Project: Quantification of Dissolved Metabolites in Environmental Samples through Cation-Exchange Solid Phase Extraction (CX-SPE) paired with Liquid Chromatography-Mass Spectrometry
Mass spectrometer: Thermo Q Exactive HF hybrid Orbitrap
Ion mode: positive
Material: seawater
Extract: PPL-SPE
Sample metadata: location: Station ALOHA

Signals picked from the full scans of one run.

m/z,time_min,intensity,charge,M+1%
98.985,9.87,1.8e4,-,-
281.150,9.87,1.7e4,-,-
158.154,9.89,5.0e4,-,-
142.123,9.89,2.6e4,-,-
227.522,9.89,1.9e4,-,-
401.248,9.89,1.7e4,-,-
130.098,9.90,8.2e4,-,-
154.098,9.90,8.1e4,-,-
382.130,9.90,6.6e4,-,-
116.082,9.90,4.8e4,-,-
160.108,9.90,3.7e4,-,-
124.042,9.90,3.1e4,-,-
102.075,9.90,3.1e4,-,-
158.093,9.90,3.0e4,-,-
99.075,9.90,2.7e4,-,-
206.103,9.90,2.3e4,-,-
243.134,9.90,2.1e4,-,-
98.080,9.90,2.1e4,-,-
134.118,9.90,1.7e4,-,-
561.209,9.90,1.7e4,-,-
212.900,9.92,2.6e4,-,-
127.062,9.92,2.2e4,-,-
203.053,9.93,2.7e4,-,-
184.061,9.93,2.3e4,-,-
140.986,9.93,2.2e4,-,-
150.113,9.93,1.8e4,-,-
207.124,9.95,2.2e4,-,-
149.060,9.97,2.0e4,-,-
504.125,9.97,1.6e4,-,-
97.065,9.98,2.4e4,-,-
105.045,10.00,8.8e4,-,-
370.963,10.00,3.2e4,-,-
245.150,10.00,2.3e4,-,-
200.165,10.00,2.1e4,-,-
216.067,10.00,2.0e4,-,-
425.179,10.00,2.0e4,-,-
181.097,10.00,1.6e4,-,-
102.128,10.01,1.1e5,-,-
413.988,10.01,9.0e4,-,-
240.108,10.01,3.7e4,-,-
449.338,10.01,2.3e4,-,-
84.081,10.01,2.2e4,-,-
170.118,10.01,2.0e4,-,-
353.936,10.03,6.4e4,-,-
133.064,10.03,3.4e4,-,-
312.276,10.03,3.4e4,-,-
162.113,10.03,2.8e4,-,-
475.705,10.03,2.2e4,-,-
226.108,10.03,2.2e4,-,-
121.029,10.03,2.1e4,-,-
368.601,10.05,2.0e4,-,-
137.107,10.05,1.7e4,-,-
411.989,10.06,1.7e5,-,-
458.025,10.06,3.8e4,-,-
286.249,10.06,3.7e4,-,-
315.301,10.06,1.7e4,-,-
385.099,10.08,3.8e4,-,-
129.041,10.08,3.1e4,-,-
223.064,10.08,2.1e4,-,-
216.096,10.08,2.0e4,-,-
209.154,10.08,1.7e4,-,-
105.045,10.09,9.4e4,-,-
146.118,10.09,5.2e4,-,-
406.204,10.09,3.1e4,-,-
407.050,10.09,2.7e4,-,-
217.107,10.09,1.6e4,-,-
187.144,10.11,2.9e4,-,-
171.074,10.11,2.5e4,-,-
362.024,10.11,1.7e4,-,-
410.375,10.11,1.7e4,-,-
174.011,10.12,8.8e4,-,-
152.029,10.12,6.6e4,-,-
124.042,10.12,3.4e4,-,-
224.092,10.12,3.0e4,-,-
313.143,10.12,2.6e4,-,-
136.076,10.12,2.0e4,-,-
252.138,10.12,1.8e4,-,-
180.102,10.12,1.7e4,-,-
266.102,10.14,3.6e4,-,-
113.060,10.14,1.7e4,-,-
261.121,10.16,2.2e4,-,-
490.711,10.16,1.7e4,-,-
81.045,10.17,1.6e5,1,9
254.102,10.17,2.0e4,-,-
180.160,10.17,1.7e4,-,-
106.053,10.19,5.6e4,-,-
294.155,10.19,1.6e4,-,-
138.055,10.20,2.0e4,-,-
318.301,10.20,1.7e4,-,-
244.118,10.22,1.8e4,-,-
225.074,10.22,1.6e4,-,-
505.121,10.23,2.4e4,-,-
126.086,10.23,1.7e4,-,-
540.231,10.23,1.7e4,-,-
112.040,10.25,2.0e4,-,-
175.108,10.27,1.9e4,-,-
127.073,10.28,9.1e4,-,-
469.705,10.28,2.4e4,-,-
105.045,10.30,9.2e4,-,-
124.041,10.30,3.6e4,-,-
